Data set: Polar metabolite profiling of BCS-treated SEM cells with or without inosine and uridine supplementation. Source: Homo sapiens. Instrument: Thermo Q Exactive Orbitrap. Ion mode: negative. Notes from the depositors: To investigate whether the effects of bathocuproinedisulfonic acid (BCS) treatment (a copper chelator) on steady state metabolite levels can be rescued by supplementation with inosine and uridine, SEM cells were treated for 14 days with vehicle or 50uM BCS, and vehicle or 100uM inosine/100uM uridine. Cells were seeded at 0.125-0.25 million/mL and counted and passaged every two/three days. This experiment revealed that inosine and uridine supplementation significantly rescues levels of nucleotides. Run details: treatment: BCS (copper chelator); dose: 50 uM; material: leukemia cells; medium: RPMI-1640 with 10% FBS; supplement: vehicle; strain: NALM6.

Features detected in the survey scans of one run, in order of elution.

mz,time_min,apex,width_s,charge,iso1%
215.020,6.50,1.2e6,17,-,-
424.053,6.50,4.4e5,16,-,-
419.065,6.50,3.2e5,17,-,-
326.188,6.50,3.0e5,28,-,-
394.747,6.50,2.9e5,6,-,-
475.088,6.50,2.4e5,20,-,-
574.111,6.50,2.2e5,7,-,-
571.076,6.50,1.5e5,14,-,-
135.972,6.50,1.4e5,9,-,-
143.036,6.50,1.4e5,30,-,-
199.026,6.50,1.3e5,19,-,-
848.606,6.50,1.2e5,15,-,-
131.036,6.51,1.1e6,15,-,-
575.107,6.51,6.0e5,14,-,-
347.026,6.51,3.6e5,39,-,-
522.077,6.51,2.6e5,22,-,-
389.053,6.51,2.3e5,21,-,-
487.054,6.51,2.3e5,15,-,-
453.088,6.51,2.3e5,27,-,-
469.083,6.51,2.0e5,25,-,-
391.068,6.51,1.9e5,25,-,-
165.021,6.51,1.8e5,12,-,-
409.025,6.51,1.6e5,16,-,-
505.064,6.53,1.3e6,20,-,-
243.051,6.53,1.0e6,30,1,13
349.058,6.53,4.1e5,27,-,-
584.977,6.53,3.6e5,21,-,-
191.057,6.53,3.0e5,9,-,-
183.031,6.53,3.0e5,23,-,-
520.076,6.53,2.8e5,16,-,-
766.543,6.53,2.1e5,7,-,-
96.009,6.53,1.9e5,29,-,-
199.171,6.53,1.9e5,50,-,-
605.002,6.53,1.8e5,10,-,-
441.052,6.53,1.5e5,10,-,-
477.087,6.53,1.4e5,13,-,-
87.045,6.53,1.4e5,8,-,-
335.062,6.53,1.3e5,17,-,-
519.079,6.53,1.2e5,7,-,-
311.169,6.55,9.6e5,87,-,-
178.993,6.55,3.0e5,28,-,-
139.005,6.55,1.4e5,5,-,-
241.036,6.55,1.4e5,17,-,-
389.017,6.55,1.4e5,6,-,-
234.062,6.55,1.1e5,21,-,-
237.125,6.55,1.1e5,6,-,-
120.071,6.55,1.1e5,22,-,-
101.061,6.55,1.1e5,7,-,-
174.018,6.55,7.7e4,8,-,-
113.026,6.57,5.0e5,44,-,-
365.036,6.57,3.2e5,24,-,-
229.036,6.57,1.7e5,14,-,-
260.049,6.57,1.6e5,22,-,-
215.978,6.57,1.3e5,32,-,-
213.041,6.57,1.1e5,7,-,-
257.031,6.59,3.9e5,20,-,-
295.885,6.59,2.9e5,35,-,-
223.047,6.59,2.0e5,25,-,-
549.986,6.59,1.6e5,17,-,-
204.052,6.59,1.4e5,10,-,-
115.078,6.59,1.4e5,10,-,-
194.992,6.59,1.2e5,9,-,-
283.264,6.61,6.8e5,87,-,-
390.049,6.61,5.4e5,23,-,-
155.001,6.61,3.5e5,17,-,-
403.555,6.61,2.3e5,15,-,-
116.037,6.61,1.6e5,14,-,-
151.998,6.61,1.5e5,12,-,-
251.041,6.61,1.3e5,12,-,-
432.047,6.61,1.2e5,9,-,-
425.057,6.63,5.8e5,15,1,30
382.063,6.63,4.8e5,19,-,-
217.036,6.63,4.1e5,34,-,-
503.084,6.63,1.7e5,9,-,-
221.031,6.63,1.7e5,20,-,-
336.327,6.63,1.6e5,23,-,-
404.087,6.63,1.6e5,17,-,-
171.140,6.63,1.3e5,17,-,-
171.104,6.63,9.2e4,16,-,-
433.043,6.65,4.8e5,14,-,-
364.054,6.65,2.7e5,29,-,-
322.998,6.65,1.3e5,10,-,-
249.025,6.65,1.2e5,16,-,-
585.980,6.65,1.2e5,10,-,-
627.948,6.65,1.2e5,21,-,-
411.047,6.65,9.4e4,7,-,-
331.048,6.67,4.5e5,27,-,-
291.008,6.67,3.7e5,19,-,-
377.053,6.67,3.3e5,35,-,-
379.088,6.67,1.7e5,65,-,-
143.109,6.67,1.6e5,25,-,-
334.998,6.67,1.5e5,22,-,-
96.977,6.67,1.4e5,20,-,-
345.027,6.67,1.4e5,19,-,-
212.975,6.67,1.2e5,24,-,-
135.972,6.67,1.2e5,15,-,-
212.998,6.67,1.1e5,17,-,-
224.003,6.67,9.1e4,9,-,-
109.042,6.69,8.9e5,5,-,-
350.054,6.69,5.6e5,21,-,-
173.083,6.69,5.4e5,13,-,-
422.003,6.69,3.4e5,29,-,-
381.032,6.69,3.0e5,12,-,-
626.953,6.69,2.7e5,21,-,-
145.052,6.69,2.1e5,22,-,-
394.761,6.69,2.1e5,13,-,-
403.061,6.69,1.9e5,12,-,-
808.122,6.69,1.9e5,16,-,-
173.047,6.69,1.6e5,20,-,-
302.052,6.69,1.3e5,16,-,-
244.008,6.69,1.2e5,10,-,-
419.083,6.69,1.2e5,14,-,-
207.030,6.69,1.2e5,14,-,-
111.021,6.69,1.2e5,21,-,-
378.074,6.69,1.0e5,12,-,-
435.059,6.69,1.0e5,9,-,-
122.977,6.69,8.7e4,9,-,-
127.041,6.71,1.9e5,27,-,-
377.072,6.71,1.8e5,21,-,-
251.997,6.71,1.5e5,14,-,-
391.088,6.71,1.5e5,29,-,-
167.995,6.71,9.2e4,8,-,-
325.998,6.73,2.8e5,14,-,-
493.100,6.73,1.2e5,12,-,-
393.067,6.73,1.2e5,6,-,-
118.016,6.73,1.1e5,22,-,-
168.014,6.73,8.8e4,9,-,-
226.997,6.75,1.6e6,19,-,-
401.057,6.75,6.9e5,28,1,22
228.993,6.75,5.5e5,16,-,-
379.069,6.75,4.3e5,12,-,-
208.987,6.75,3.3e5,25,-,-
394.080,6.75,2.0e5,12,-,-
263.041,6.75,1.9e5,19,-,-
410.075,6.75,1.8e5,6,-,-
393.049,6.75,1.6e5,15,-,-
132.869,6.75,1.1e5,15,-,-
292.067,6.75,8.4e4,6,-,-
88.004,6.77,1.3e6,32,-,-
413.074,6.77,5.3e5,8,-,-
394.068,6.77,4.4e5,8,-,-
399.095,6.77,3.1e5,7,-,-
465.105,6.77,2.1e5,8,-,-
383.101,6.77,2.0e5,7,-,-
641.017,6.77,1.7e5,8,-,-
330.047,6.77,1.7e5,9,-,-
397.080,6.77,1.7e5,10,-,-
451.090,6.77,1.5e5,14,-,-
412.078,6.77,1.5e5,7,-,-
389.073,6.77,1.5e5,21,-,-
210.984,6.77,1.3e5,15,-,-
412.091,6.77,1.1e5,5,-,-
201.041,6.78,1.0e6,45,-,-
167.022,6.78,6.0e5,12,-,-
449.074,6.78,5.5e5,24,-,-
433.079,6.78,5.3e5,13,-,-
378.048,6.78,4.7e5,9,1,20
477.069,6.78,4.6e5,32,1,24
405.085,6.78,4.3e5,22,-,-
495.080,6.78,3.0e5,14,-,-
331.067,6.78,2.4e5,24,-,-
467.085,6.78,2.2e5,17,-,-
421.080,6.78,1.6e5,15,-,-
151.997,6.78,1.4e5,16,-,-
432.083,6.78,1.3e5,13,-,-
476.072,6.78,1.2e5,7,-,-
365.053,6.80,1.2e6,10,1,16
369.085,6.80,5.6e5,9,-,-
351.074,6.80,5.2e5,9,-,-
323.079,6.80,4.6e5,10,-,-
383.064,6.80,3.4e5,8,-,-
352.069,6.80,1.7e5,10,-,-
267.072,6.80,1.6e5,14,-,-
276.041,6.80,1.5e5,6,-,-
100.986,6.80,1.5e5,34,-,-
129.094,6.80,1.3e5,15,-,-
387.078,6.80,1.2e5,6,-,-
333.063,6.80,1.2e5,9,-,-
144.008,6.80,1.1e5,7,-,-
139.005,6.80,1.0e5,9,-,-
156.014,6.80,9.2e4,8,-,-
353.053,6.82,1.6e6,59,-,-
75.009,6.82,9.8e5,19,-,-
366.073,6.82,9.0e5,12,-,-
249.043,6.82,7.0e5,24,-,-
277.037,6.82,6.1e5,10,-,-
201.052,6.82,5.4e5,14,-,-
248.046,6.82,2.4e5,7,-,-
321.064,6.82,2.0e5,16,-,-
322.083,6.82,1.2e5,9,-,-
338.078,6.84,9.2e5,9,-,-
71.014,6.84,6.0e5,5,-,-
664.119,6.84,4.4e5,21,1,40
334.058,6.84,1.9e5,16,-,-
368.088,6.84,1.7e5,9,-,-
448.078,6.84,1.7e5,14,-,-
239.004,6.84,1.6e5,35,-,-
361.077,6.84,1.4e5,25,-,-
363.094,6.84,9.8e4,13,-,-
141.020,6.86,3.5e5,5,-,-
318.987,6.86,2.7e5,19,-,-
293.069,6.86,1.9e5,12,-,-
357.068,6.86,1.8e5,9,-,-
606.974,6.86,1.2e5,8,-,-
117.021,6.88,1.0e6,29,-,-
135.025,6.88,6.8e5,8,-,-
371.029,6.88,1.4e5,12,-,-
395.045,6.88,1.3e5,7,-,-
134.989,6.90,5.7e5,14,-,-
163.084,6.90,2.2e5,10,-,-
354.068,6.90,1.8e5,22,-,-
317.032,6.90,1.4e5,8,-,-
353.008,6.90,1.4e5,10,-,-
101.003,6.90,1.4e5,27,-,-
197.056,6.90,1.3e5,12,-,-
338.973,6.90,1.1e5,13,-,-
299.062,6.92,6.3e5,15,-,-
329.073,6.92,2.8e5,14,-,-
135.021,6.92,2.4e5,8,-,-
271.067,6.92,1.4e5,14,-,-
163.033,6.94,1.6e6,20,-,-
135.037,6.94,1.5e6,14,-,-
71.014,6.94,9.6e5,12,-,-
135.038,6.94,4.8e5,16,-,-
103.008,6.94,3.8e5,14,-,-
459.045,6.94,3.0e5,10,-,-
183.031,6.94,1.7e5,12,-,-
365.043,6.94,1.6e5,10,-,-
117.021,6.96,1.3e6,8,-,-
487.039,6.96,9.6e5,9,-,-
328.060,6.96,7.0e5,16,-,-
356.055,6.96,5.0e5,27,1,28
446.990,6.96,4.6e5,20,-,-
323.008,6.96,4.2e5,8,-,-
325.058,6.96,3.4e5,14,-,-
322.994,6.96,3.4e5,14,-,-
558.997,6.96,1.8e5,20,-,-
306.903,6.96,1.6e5,8,-,-
127.022,6.96,1.5e5,28,-,-
349.039,6.98,1.6e6,20,-,-
418.995,6.98,4.2e5,19,-,-
85.010,6.98,3.3e5,13,-,-
136.042,6.98,2.8e5,59,-,-
203.038,6.98,2.5e5,22,-,-
185.009,6.98,2.3e5,24,-,-
367.974,6.98,1.9e5,66,-,-
85.009,6.98,1.8e5,10,-,-
393.981,6.98,1.5e5,23,-,-
273.073,6.98,1.5e5,20,-,-
91.022,6.98,1.3e5,22,-,-
291.053,7.00,8.8e5,24,1,19
313.023,7.00,6.6e5,15,-,-
515.034,7.00,6.6e5,8,-,-
279.037,7.00,4.0e5,19,-,-
290.057,7.00,3.2e5,12,-,-
247.027,7.00,2.5e5,13,-,-
145.032,7.00,2.4e5,15,-,-
248.973,7.00,2.0e5,24,-,-
247.063,7.00,1.9e5,12,-,-
365.012,7.00,1.9e5,23,-,-
76.764,7.00,1.8e5,20,-,-
291.083,7.00,1.7e5,30,-,-
353.037,7.00,1.6e5,23,-,-
295.013,7.00,1.6e5,7,-,-
351.002,7.00,1.6e5,35,-,-
100.008,7.00,1.2e5,16,-,-
848.607,7.00,1.2e5,19,-,-
423.059,7.00,1.1e5,7,-,-
163.032,7.02,1.5e6,16,-,-
163.081,7.02,5.8e5,13,-,-
101.005,7.02,4.1e5,22,-,-
103.007,7.02,3.6e5,12,-,-
256.237,7.02,2.6e5,58,-,-
377.034,7.02,2.5e5,23,-,-
329.062,7.02,2.0e5,17,-,-
395.044,7.02,1.7e5,17,-,-
153.994,7.02,1.5e5,15,-,-
83.762,7.02,1.5e5,23,-,-
304.039,7.02,1.2e5,12,-,-
135.972,7.02,1.0e5,7,-,-
105.009,7.04,5.3e5,13,-,-
83.014,7.04,5.2e5,30,-,-
163.017,7.04,5.2e5,12,-,-
163.037,7.04,2.9e5,15,-,-
135.040,7.04,2.9e5,14,-,-
163.013,7.04,2.8e5,15,-,-
307.190,7.04,2.1e5,16,-,-
103.032,7.04,2.1e5,19,-,-
96.977,7.04,1.6e5,31,-,-
102.977,7.04,1.5e5,16,-,-
234.062,7.04,1.4e5,15,-,-
84.009,7.04,1.3e5,36,-,-
80.965,7.05,1.2e6,75,-,-
189.041,7.05,9.3e5,30,-,-
373.062,7.05,4.0e5,20,-,-
76.970,7.05,3.9e5,61,-,-
157.013,7.05,3.5e5,21,-,-
114.021,7.05,3.4e5,28,-,-
162.972,7.05,3.3e5,21,-,-
394.009,7.05,2.5e5,22,-,-
112.005,7.05,2.0e5,52,-,-
340.204,7.05,1.9e5,45,-,-
266.999,7.05,1.6e5,29,-,-
352.069,7.05,1.6e5,29,-,-
140.037,7.05,1.3e5,45,-,-
137.026,7.05,1.3e5,13,-,-
207.052,7.05,1.1e5,9,-,-
122.026,7.07,3.5e5,77,-,-
86.025,7.07,3.2e5,54,-,-
163.049,7.07,2.2e5,14,-,-
124.989,7.07,2.2e5,19,-,-
163.005,7.07,2.0e5,10,-,-
227.202,7.07,1.7e5,67,-,-
257.974,7.07,1.1e5,10,-,-
197.003,7.07,1.1e5,12,-,-
325.095,7.09,5.3e5,17,-,-
330.047,7.09,1.3e5,8,-,-
324.098,7.09,1.3e5,19,-,-
96.960,7.09,1.2e5,17,-,-
88.040,7.11,9.8e5,17,-,-
376.050,7.11,2.8e5,23,-,-
85.004,7.11,2.6e5,77,-,-
315.033,7.11,2.2e5,20,-,-
422.003,7.11,1.5e5,20,-,-
215.020,7.11,9.6e4,9,-,-
115.041,7.11,8.8e4,12,-,-
128.984,7.13,3.5e5,16,-,-
156.003,7.13,1.1e5,12,-,-
111.021,7.13,1.0e5,7,-,-
94.030,7.13,8.7e4,8,-,-
163.083,7.15,2.4e5,14,-,-
85.010,7.15,2.3e5,14,-,-
405.085,7.15,2.0e5,25,-,-
245.971,7.15,1.8e5,30,-,-
334.998,7.15,1.7e5,13,-,-
379.007,7.15,1.5e5,29,-,-
198.005,7.15,1.2e5,17,-,-
99.009,7.17,1.7e6,24,-,-
353.090,7.17,1.0e6,17,1,13
362.053,7.17,4.1e5,25,-,-
352.094,7.17,2.9e5,16,-,-
320.063,7.17,2.0e5,27,-,-
153.021,7.17,1.5e5,17,-,-
96.009,7.17,1.2e5,23,-,-
310.998,7.17,1.2e5,9,-,-
333.063,7.17,1.1e5,16,-,-
100.988,7.17,1.0e5,13,-,-
237.125,7.17,9.5e4,5,-,-
166.055,7.19,3.8e5,31,-,-
318.064,7.19,2.6e5,9,-,-
373.078,7.19,2.2e5,9,-,-
123.903,7.19,1.6e5,19,-,-
163.079,7.19,1.4e5,9,-,-
118.016,7.19,1.4e5,23,-,-
196.980,7.19,1.0e5,5,-,-
88.040,7.21,1.2e6,48,-,-
190.041,7.21,1.3e5,14,-,-
187.098,7.21,1.1e5,12,-,-
310.049,7.23,8.3e5,29,-,-
343.052,7.23,7.1e5,15,1,19
295.885,7.23,2.2e5,17,-,-
292.067,7.23,1.4e5,17,-,-
315.057,7.23,1.2e5,9,-,-
152.982,7.23,1.1e5,8,-,-
304.067,7.23,1.0e5,17,-,-
160.026,7.25,3.7e5,29,-,-
391.069,7.27,2.8e5,28,-,-
465.069,7.27,1.3e5,20,-,-
185.113,7.27,9.7e4,12,-,-
133.016,7.29,5.0e5,25,-,-
212.076,7.29,4.6e5,75,-,-
100.040,7.29,3.8e5,35,-,-
311.051,7.29,2.4e5,25,-,-
165.021,7.29,1.8e5,28,-,-
198.987,7.29,1.8e5,12,-,-
339.037,7.29,1.7e5,16,-,-
350.041,7.31,7.5e5,17,-,-
380.052,7.31,6.2e5,34,-,-
367.988,7.31,5.6e5,21,1,16
333.027,7.31,4.5e5,23,-,-
367.033,7.31,4.0e5,16,-,-
318.036,7.31,2.7e5,14,-,-
354.057,7.31,2.3e5,52,-,-
361.058,7.31,1.6e5,44,-,-
131.000,7.31,1.6e5,18,-,-
341.975,7.31,1.5e5,22,-,-
395.008,7.31,1.3e5,15,-,-
91.022,7.31,8.2e4,9,-,-
71.014,7.33,1.5e6,17,-,-
323.043,7.33,1.3e6,16,1,11
375.998,7.33,3.5e5,23,-,-
275.002,7.33,3.0e5,19,-,-
189.022,7.33,2.8e5,36,-,-
342.094,7.33,1.8e5,18,-,-
100.986,7.33,1.7e5,24,-,-
457.190,7.33,1.4e5,10,-,-
395.027,7.33,1.4e5,6,-,-
393.981,7.33,1.1e5,17,-,-
211.019,7.33,1.0e5,8,-,-
322.047,7.34,3.8e5,15,-,-
